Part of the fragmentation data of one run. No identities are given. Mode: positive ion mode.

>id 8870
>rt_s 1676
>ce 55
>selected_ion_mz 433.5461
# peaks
372.2332 ... 8188; 342.0141 ... 6806; 211.4262 ... 7768; 186.9780 ... 9999; 129.7954 ... 7172; 90.4769 ... 7924;
80.6309 ... 7104; 76.3902 ... 7192; 54.0907 ... 6181; 53.4842 ... 5903
$$$$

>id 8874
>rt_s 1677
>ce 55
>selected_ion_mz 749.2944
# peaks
673.6434 ... 8954; 599.2406 ... 9135; 543.4075 ... 8534; 399.0307 ... 9999
$$$$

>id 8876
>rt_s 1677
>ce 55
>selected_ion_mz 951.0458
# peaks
776.6494 ... 9999; 293.2395 ... 8324; 159.0490 ... 7909; 98.0751 ... 7265; 78.9739 ... 8207
$$$$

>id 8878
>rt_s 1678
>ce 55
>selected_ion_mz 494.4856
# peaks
488.7276 ... 9999; 103.0973 ... 7304; 83.5352 ... 6879; 71.0651 ... 6201; 67.1251 ... 6474; 64.2722 ... 6987;
54.3119 ... 6606
$$$$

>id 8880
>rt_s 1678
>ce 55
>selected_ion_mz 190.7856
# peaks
128.2041 ... 8974; 111.7930 ... 9174; 93.8905 ... 8730; 81.3975 ... 9999; 67.1857 ... 9511; 52.9160 ... 8476
$$$$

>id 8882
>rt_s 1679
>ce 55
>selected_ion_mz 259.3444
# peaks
188.8766 ... 9999; 89.9945 ... 7983; 75.9585 ... 7406; 56.9351 ... 8031
$$$$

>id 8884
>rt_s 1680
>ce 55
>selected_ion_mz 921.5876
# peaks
465.8793 ... 9584; 424.3142 ... 9999; 242.1651 ... 9765; 193.2405 ... 8383; 163.9659 ... 9462; 107.0851 ... 8461;
96.8557 ... 8871
$$$$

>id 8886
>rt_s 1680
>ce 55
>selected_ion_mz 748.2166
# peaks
376.9227 ... 8139; 273.8351 ... 8383; 229.9212 ... 9999; 167.0747 ... 8363; 159.0761 ... 6816; 159.0603 ... 7675;
135.1422 ... 8339; 104.1419 ... 7416; 104.1355 ... 8412
$$$$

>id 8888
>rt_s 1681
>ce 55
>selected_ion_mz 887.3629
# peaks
278.1351 ... 9999; 79.9364 ... 9037; 71.4478 ... 7680; 70.3145 ... 9335; 68.7500 ... 8725
$$$$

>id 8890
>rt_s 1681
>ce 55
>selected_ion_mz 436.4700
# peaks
336.1896 ... 9999; 318.0471 ... 6948; 272.1576 ... 6533; 216.9797 ... 6904; 55.8948 ... 6493
$$$$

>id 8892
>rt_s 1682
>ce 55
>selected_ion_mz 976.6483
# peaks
248.0616 ... 9999; 226.5654 ... 9560; 195.3336 ... 9687; 139.8037 ... 8905; 90.6397 ... 8842
$$$$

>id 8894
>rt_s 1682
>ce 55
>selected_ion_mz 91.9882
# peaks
85.4635 ... 9999; 78.4210 ... 8075; 64.6555 ... 8534
$$$$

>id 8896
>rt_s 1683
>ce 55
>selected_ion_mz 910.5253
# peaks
609.7156 ... 7695; 509.0592 ... 7348; 409.3237 ... 9999; 210.2500 ... 8417; 107.9956 ... 7177; 97.9937 ... 8261
$$$$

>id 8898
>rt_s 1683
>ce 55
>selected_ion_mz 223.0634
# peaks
150.3087 ... 9350; 134.7121 ... 8329; 109.2575 ... 7636; 108.9417 ... 8300; 106.1195 ... 8398; 67.6865 ... 9999;
63.6222 ... 6967; 61.5629 ... 7885; 61.3136 ... 8988
$$$$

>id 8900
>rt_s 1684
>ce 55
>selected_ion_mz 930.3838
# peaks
826.4677 ... 9999; 548.1137 ... 7792; 172.1691 ... 7743; 152.8913 ... 7939
$$$$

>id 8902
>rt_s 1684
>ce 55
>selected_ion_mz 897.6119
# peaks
647.4877 ... 9999; 479.1989 ... 9120; 356.8741 ... 8803; 336.2521 ... 9774; 96.0633 ... 7699
$$$$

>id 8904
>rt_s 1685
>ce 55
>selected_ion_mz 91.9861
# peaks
86.0943 ... 9999; 83.0486 ... 8178; 81.1057 ... 7861; 78.9239 ... 7529; 77.9910 ... 9184; 74.9505 ... 9481;
71.9870 ... 8861; 66.9969 ... 7826; 65.0453 ... 9330; 64.9790 ... 9594; 62.0442 ... 8583; 60.9834 ... 8803;
60.9117 ... 7695; 53.9911 ... 9228; 52.0138 ... 7070; 51.9701 ... 7821; 50.9553 ... 8852
$$$$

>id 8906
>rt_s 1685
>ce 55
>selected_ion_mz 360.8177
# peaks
245.8862 ... 8290; 146.4870 ... 9999; 138.2465 ... 8329; 134.1993 ... 8427; 122.1185 ... 7641; 94.5506 ... 7216;
84.9268 ... 7895; 79.4373 ... 7475; 73.3000 ... 7079; 53.2598 ... 6176; 52.2524 ... 6513; 52.1414 ... 6240;
51.5241 ... 6479
$$$$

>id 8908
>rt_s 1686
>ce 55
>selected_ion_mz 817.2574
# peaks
161.1218 ... 8241; 151.0139 ... 9223; 125.1072 ... 9999; 91.0867 ... 8315
$$$$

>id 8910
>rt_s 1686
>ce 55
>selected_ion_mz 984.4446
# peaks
970.0837 ... 9999; 234.6868 ... 8388; 166.3005 ... 6777; 110.3343 ... 7065; 73.1303 ... 6777
$$$$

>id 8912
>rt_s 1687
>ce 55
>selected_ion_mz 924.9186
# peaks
597.5794 ... 9052; 167.5126 ... 9999; 120.1022 ... 7704; 93.0736 ... 7763; 69.6335 ... 6513
$$$$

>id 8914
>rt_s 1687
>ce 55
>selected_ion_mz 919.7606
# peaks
753.6309 ... 8998; 653.6776 ... 9701; 652.2351 ... 9228; 570.0356 ... 9999; 429.7296 ... 8720; 385.3024 ... 8319;
74.0117 ... 8031
$$$$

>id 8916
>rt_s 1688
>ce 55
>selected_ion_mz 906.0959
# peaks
177.8785 ... 7992; 150.2735 ... 9081; 119.8642 ... 9999; 93.8842 ... 7265; 86.2084 ... 8266; 76.1652 ... 7670;
69.1849 ... 8261
$$$$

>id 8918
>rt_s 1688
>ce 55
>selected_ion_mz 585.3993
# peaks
283.3429 ... 8051; 226.5227 ... 8276; 116.9639 ... 7709; 116.8295 ... 7045; 95.2812 ... 9999; 90.7069 ... 7455;
70.3718 ... 6137; 50.8159 ... 5063
$$$$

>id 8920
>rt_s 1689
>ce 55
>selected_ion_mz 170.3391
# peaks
90.3888 ... 8495; 64.9409 ... 9999; 63.1099 ... 8153
$$$$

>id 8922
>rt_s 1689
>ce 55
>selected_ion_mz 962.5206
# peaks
811.3398 ... 9901; 606.6968 ... 9838; 553.1605 ... 9999; 68.9400 ... 6923
$$$$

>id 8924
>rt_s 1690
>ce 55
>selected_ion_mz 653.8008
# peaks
580.4182 ... 8691; 550.5702 ... 7714; 540.6437 ... 9179; 521.2174 ... 9999; 463.3322 ... 8334; 346.2946 ... 8437;
308.7634 ... 7572; 191.9421 ... 7597; 83.9343 ... 7631; 53.9578 ... 6210
$$$$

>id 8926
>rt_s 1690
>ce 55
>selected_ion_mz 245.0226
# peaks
226.8645 ... 9999; 190.6120 ... 9257; 157.9718 ... 8056; 89.7374 ... 8490; 64.8504 ... 7817; 57.5515 ... 7397;
57.4842 ... 7455; 53.8595 ... 7172; 52.3636 ... 6699
$$$$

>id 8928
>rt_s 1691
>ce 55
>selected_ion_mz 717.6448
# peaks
587.3090 ... 8295; 561.8162 ... 9999; 361.8159 ... 7094; 96.1071 ... 6752
$$$$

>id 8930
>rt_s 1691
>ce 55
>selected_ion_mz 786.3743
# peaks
546.5343 ... 9438; 321.4588 ... 9999; 297.6638 ... 9784; 214.8963 ... 9364; 131.0464 ... 9579; 126.6242 ... 8778;
84.8126 ... 8720; 57.2546 ... 7616; 55.1773 ... 6996
$$$$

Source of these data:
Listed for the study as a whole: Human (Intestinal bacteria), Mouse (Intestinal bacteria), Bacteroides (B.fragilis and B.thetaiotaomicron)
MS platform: Thermo Q-Exactive HF
Sample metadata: material: culture medium supernatant; time: 24 h; treatment: 13C-labelled inulin tracer; method: Fmoc-derivatization-LC-HRMS
Title: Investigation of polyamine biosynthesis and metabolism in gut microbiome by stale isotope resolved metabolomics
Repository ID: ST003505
